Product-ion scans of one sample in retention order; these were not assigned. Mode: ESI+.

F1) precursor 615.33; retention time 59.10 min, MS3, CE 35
221.109 (65), 231.144 (255), 249.179 (93), 258.763 (49), 294.384 (30), 297.430 (27), 299.148 (41), 329.219 (38), 349.454 (50), 351.304 (349), 405.378 (70), 421.477 (282), 431.313 (136), 439.489 (514), 457.492 (124), 531.553 (160), 539.536 (40), 555.589 (47), 579.315 (311), 597.598 (999)

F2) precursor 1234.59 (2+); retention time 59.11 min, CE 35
421.436 (456), 439.000 (364), 457.270 (445), 579.431 (247), 597.198 (566), 615.361 (948), 633.086 (168), 823.462 (169), 876.384 (204), 895.035 (225), 1127.108 (136), 1803.239 (689), 1871.022 (291), 1888.430 (239), 1896.096 (383), 1905.959 (240), 1921.818 (254), 1925.538 (310), 1937.613 (340), 1941.591 (205), 1974.922 (536), 1976.864 (919), 1978.861 (145), 1988.708 (248), 1991.511 (558), 1992.472 (999), 1996.804 (211), 1998.610 (180)

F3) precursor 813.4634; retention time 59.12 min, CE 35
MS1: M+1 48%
320.709 (22), 351.367 (26), 365.130 (36), 400.402 (42), 404.472 (36), 421.387 (180), 422.439 (38), 439.265 (460), 440.428 (77), 457.249 (614), 458.350 (238), 475.035 (32), 579.223 (75), 580.513 (25), 597.352 (231), 598.315 (66), 615.324 (999), 616.371 (265), 632.451 (70), 633.251 (196), 634.135 (59), 651.168 (60)

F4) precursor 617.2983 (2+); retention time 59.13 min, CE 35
246.007 (132), 325.208 (196), 328.353 (246), 335.379 (147), 366.334 (284), 368.257 (112), 385.373 (129), 399.586 (225), 408.180 (153), 420.849 (119), 423.354 (999), 439.096 (268), 459.462 (128), 463.194 (144), 470.559 (147), 477.588 (111), 506.556 (113), 556.952 (202), 580.273 (306), 581.585 (507), 584.232 (329), 594.889 (126), 598.483 (860), 599.262 (819), 599.864 (303), 602.794 (196), 619.125 (125), 694.415 (323)

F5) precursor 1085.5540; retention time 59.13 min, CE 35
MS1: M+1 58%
542.077 (999), 901.977 (895)

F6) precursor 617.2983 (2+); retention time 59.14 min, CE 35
193.322 (95), 231.398 (81), 259.151 (77), 267.408 (152), 270.154 (77), 335.300 (156), 348.287 (88), 349.434 (134), 351.242 (123), 361.037 (147), 405.520 (284), 422.831 (355), 423.663 (601), 441.313 (701), 471.371 (579), 479.080 (160), 489.363 (230), 500.203 (125), 535.385 (118), 556.857 (79), 569.753 (152), 575.009 (133), 581.417 (216), 585.452 (278), 593.703 (420), 599.243 (999), 600.355 (560), 813.186 (236)

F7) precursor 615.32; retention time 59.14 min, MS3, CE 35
178.151 (32), 229.172 (71), 233.092 (118), 246.997 (40), 273.408 (47), 289.363 (39), 291.158 (51), 292.958 (65), 295.419 (52), 299.351 (31), 303.434 (128), 318.691 (65), 321.130 (61), 331.268 (38), 333.413 (97), 350.978 (104), 365.112 (128), 367.487 (95), 391.086 (101), 419.713 (67), 421.519 (235), 431.552 (72), 439.425 (539), 469.567 (72), 483.419 (35), 499.192 (52), 579.501 (449), 597.412 (999)

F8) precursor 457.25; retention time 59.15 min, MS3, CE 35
161.281 (87), 175.343 (93), 193.140 (145), 200.783 (83), 205.174 (222), 237.178 (35), 263.451 (70), 271.224 (572), 273.353 (150), 285.567 (31), 291.230 (43), 301.272 (123), 323.258 (114), 351.638 (309), 385.430 (32), 397.574 (112), 403.001 (87), 403.697 (111), 409.444 (99), 421.363 (399), 439.317 (999)

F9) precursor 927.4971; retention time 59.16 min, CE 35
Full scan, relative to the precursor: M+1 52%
561.574 (999), 576.300 (241), 668.815 (443), 851.584 (425), 909.746 (269)

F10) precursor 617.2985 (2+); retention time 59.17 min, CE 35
210.928 (112), 241.222 (73), 277.147 (92), 321.266 (117), 393.290 (84), 405.403 (171), 423.369 (837), 440.447 (146), 441.608 (553), 464.778 (251), 466.111 (97), 471.417 (182), 487.345 (262), 508.617 (73), 519.495 (102), 544.388 (117), 551.433 (104), 555.293 (85), 556.984 (106), 569.307 (99), 571.516 (205), 573.253 (266), 581.103 (597), 586.362 (84), 588.304 (757), 599.377 (999), 600.545 (259), 813.093 (198)

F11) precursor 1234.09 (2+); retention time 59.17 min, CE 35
421.400 (136), 439.488 (97), 457.353 (351), 597.274 (132), 615.498 (152), 711.559 (53), 763.465 (47), 876.590 (60), 999.509 (50), 1605.419 (46), 1785.481 (112), 1828.365 (201), 1891.321 (57), 1905.018 (216), 1914.366 (57), 1919.766 (110), 1933.979 (105), 1943.038 (165), 1945.757 (446), 1951.466 (78), 1958.962 (589), 1963.488 (48), 1964.289 (235), 1966.169 (116), 1987.081 (120), 1990.802 (85), 1993.379 (999), 1996.835 (71)

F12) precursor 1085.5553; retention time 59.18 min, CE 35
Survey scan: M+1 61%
1038.904 (999)

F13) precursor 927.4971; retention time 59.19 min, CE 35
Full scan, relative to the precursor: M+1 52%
411.389 (152), 443.344 (322), 869.751 (999)

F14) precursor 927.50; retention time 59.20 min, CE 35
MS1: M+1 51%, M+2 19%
882.364 (999), 909.779 (754)

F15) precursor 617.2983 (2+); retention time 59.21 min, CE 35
206.283 (65), 215.394 (81), 231.214 (83), 233.174 (82), 281.235 (78), 353.929 (73), 362.993 (120), 393.584 (95), 423.267 (593), 423.876 (277), 430.413 (92), 470.560 (94), 471.478 (668), 481.917 (223), 489.200 (399), 531.118 (186), 541.289 (109), 542.097 (186), 571.781 (76), 573.347 (111), 581.683 (142), 582.392 (322), 599.388 (999), 600.357 (356), 602.970 (139), 622.263 (131), 813.164 (51), 1163.787 (69)

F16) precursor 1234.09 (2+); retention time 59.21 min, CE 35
421.091 (63), 439.433 (115), 457.213 (106), 535.470 (101), 597.347 (68), 615.568 (232), 1765.225 (143), 1830.153 (112), 1840.365 (74), 1884.299 (84), 1887.839 (137), 1896.438 (101), 1916.959 (335), 1942.475 (455), 1943.786 (434), 1948.896 (90), 1952.750 (212), 1963.020 (203), 1964.484 (259), 1970.731 (719), 1972.685 (999), 1973.316 (122), 1977.778 (132), 1980.877 (126), 1991.710 (413), 1992.618 (326), 1993.997 (116), 1995.057 (72)

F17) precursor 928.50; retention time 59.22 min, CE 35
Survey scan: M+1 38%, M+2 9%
618.511 (302), 670.002 (533), 696.038 (290), 821.453 (230), 869.261 (999), 892.817 (219), 910.133 (144)

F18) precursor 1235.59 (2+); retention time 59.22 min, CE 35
615.163 (36), 1309.991 (162), 1845.443 (48), 1860.374 (24), 1873.200 (76), 1884.671 (317), 1894.341 (20), 1916.520 (21), 1921.806 (166), 1934.812 (97), 1965.122 (77), 1965.758 (453), 1969.099 (302), 1970.389 (108), 1971.597 (36), 1972.408 (43), 1974.231 (120), 1975.676 (99), 1983.807 (959), 1990.087 (999), 1991.175 (126), 1992.877 (24), 1995.511 (133), 1997.072 (54), 1998.162 (48), 1999.679 (23)

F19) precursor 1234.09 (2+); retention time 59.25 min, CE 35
403.212 (49), 421.442 (90), 439.526 (55), 457.291 (50), 579.360 (84), 597.394 (72), 615.429 (147), 729.286 (38), 894.586 (57), 1795.031 (56), 1900.070 (375), 1915.261 (122), 1917.432 (164), 1918.068 (49), 1930.796 (84), 1933.685 (38), 1934.487 (230), 1938.101 (48), 1947.471 (105), 1950.392 (64), 1963.518 (63), 1966.616 (190), 1970.049 (85), 1973.416 (101), 1983.993 (999), 1992.498 (93), 1997.496 (269), 1999.486 (199)

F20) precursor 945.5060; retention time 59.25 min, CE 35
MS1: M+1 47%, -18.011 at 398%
264.173 (174), 283.117 (88), 439.344 (872), 456.757 (315), 571.699 (221), 596.822 (229), 597.479 (107), 615.374 (999), 619.610 (233), 705.008 (190), 765.135 (57), 790.804 (514), 869.295 (155), 890.094 (89)

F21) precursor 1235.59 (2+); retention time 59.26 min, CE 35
842.291 (44), 1797.711 (40), 1822.136 (141), 1848.586 (54), 1865.310 (39), 1875.292 (184), 1899.307 (72), 1905.466 (36), 1919.502 (846), 1921.926 (32), 1936.118 (26), 1943.520 (24), 1950.936 (100), 1952.526 (238), 1957.652 (96), 1958.963 (999), 1961.702 (95), 1974.973 (850), 1979.165 (233), 1979.894 (72), 1983.107 (718), 1985.102 (30), 1988.553 (60), 1993.374 (56), 1995.107 (131), 1996.002 (427), 1997.031 (326), 1998.300 (122)

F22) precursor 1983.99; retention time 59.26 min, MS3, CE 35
1875.294 (40), 1914.320 (57), 1922.315 (999), 1957.828 (175), 1960.955 (22), 1964.110 (104), 1969.456 (35), 1975.167 (33)

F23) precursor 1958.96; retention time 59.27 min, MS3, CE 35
1617.990 (22), 1626.172 (28), 1682.803 (36), 1721.844 (28), 1790.978 (54), 1806.712 (65), 1812.691 (33), 1836.079 (638), 1844.833 (27), 1874.740 (47), 1879.628 (999), 1898.914 (160), 1902.285 (52), 1903.508 (30), 1904.987 (28), 1907.236 (652), 1918.684 (44), 1923.989 (57), 1930.142 (72), 1932.991 (105), 1938.052 (388), 1940.972 (36), 1950.065 (260), 1951.676 (195), 1953.470 (30), 1955.097 (36)

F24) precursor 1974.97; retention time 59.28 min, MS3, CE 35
1651.860 (29), 1799.273 (27), 1801.689 (99), 1815.325 (169), 1820.035 (38), 1820.994 (163), 1833.352 (94), 1839.773 (50), 1841.395 (29), 1871.523 (91), 1872.518 (32), 1885.945 (38), 1897.556 (56), 1914.539 (33), 1915.917 (126), 1917.350 (221), 1919.593 (260), 1928.662 (84), 1933.065 (999), 1937.536 (138), 1943.135 (110), 1943.829 (46), 1947.284 (66), 1948.026 (53), 1951.512 (464), 1963.971 (139), 1967.802 (693), 1969.806 (58)

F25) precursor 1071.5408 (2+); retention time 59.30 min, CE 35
1178.722 (36), 1483.193 (25), 1851.706 (61), 1875.047 (30), 1884.611 (47), 1894.897 (24), 1898.051 (40), 1921.843 (35), 1951.884 (27), 1965.967 (30), 1969.589 (349), 1972.914 (32), 1974.500 (31), 1983.570 (682), 1984.327 (999), 1991.709 (28), 1999.182 (37)

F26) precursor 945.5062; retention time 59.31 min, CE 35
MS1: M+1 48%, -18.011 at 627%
272.820 (68), 275.258 (75), 365.168 (112), 399.380 (41), 402.974 (127), 420.899 (92), 421.652 (181), 439.331 (80), 457.345 (519), 523.040 (153), 553.450 (208), 589.457 (240), 596.832 (50), 597.599 (61), 615.386 (999), 663.873 (74), 711.081 (58), 765.300 (235), 930.127 (532)

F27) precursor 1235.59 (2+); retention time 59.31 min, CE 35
458.418 (30), 1072.982 (101), 1585.697 (26), 1803.718 (25), 1811.314 (233), 1876.749 (124), 1879.751 (79), 1917.266 (28), 1922.101 (437), 1926.307 (229), 1940.313 (29), 1940.916 (55), 1949.057 (175), 1950.811 (416), 1951.569 (398), 1954.107 (231), 1963.943 (999), 1964.775 (352), 1974.821 (46), 1979.801 (128), 1980.459 (123), 1983.247 (39), 1984.573 (53), 1986.764 (62), 1988.380 (93), 1991.457 (36), 1992.502 (99), 1994.834 (105)

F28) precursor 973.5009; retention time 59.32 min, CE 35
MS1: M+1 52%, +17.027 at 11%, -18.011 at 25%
455.506 (191), 487.252 (468), 492.231 (339), 501.092 (586), 583.180 (158), 613.498 (526), 631.521 (148), 635.338 (119), 649.042 (637), 679.222 (441), 737.881 (999), 774.526 (316), 811.124 (461), 915.295 (585), 948.903 (726), 957.921 (949), 963.193 (157)

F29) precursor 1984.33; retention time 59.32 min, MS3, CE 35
1660.659 (26), 1728.523 (26), 1861.421 (23), 1874.946 (42), 1881.237 (26), 1883.576 (491), 1895.696 (24), 1904.423 (69), 1910.502 (117), 1911.907 (45), 1912.889 (155), 1915.062 (121), 1916.205 (36), 1922.041 (463), 1927.442 (28), 1931.776 (65), 1938.807 (661), 1942.550 (86), 1945.746 (31), 1953.034 (239), 1955.845 (453), 1959.925 (154), 1962.811 (42), 1964.589 (26), 1966.009 (31), 1973.173 (999), 1982.305 (107), 1984.315 (40)

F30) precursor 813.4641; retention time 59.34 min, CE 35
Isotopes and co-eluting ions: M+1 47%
263.197 (34), 320.989 (20), 351.109 (62), 365.244 (36), 379.279 (34), 381.457 (27), 399.438 (20), 403.377 (26), 411.221 (20), 421.438 (346), 439.364 (748), 456.800 (148), 457.423 (838), 579.404 (88), 596.842 (61), 597.465 (323), 614.738 (163), 615.381 (999), 632.405 (55), 633.128 (204)

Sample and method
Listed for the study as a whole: food metagenome, blank sample
MS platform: LTQ-FT (Thermo Fisher Scientific)
This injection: food: Tofu; organism: food metagenome
Project: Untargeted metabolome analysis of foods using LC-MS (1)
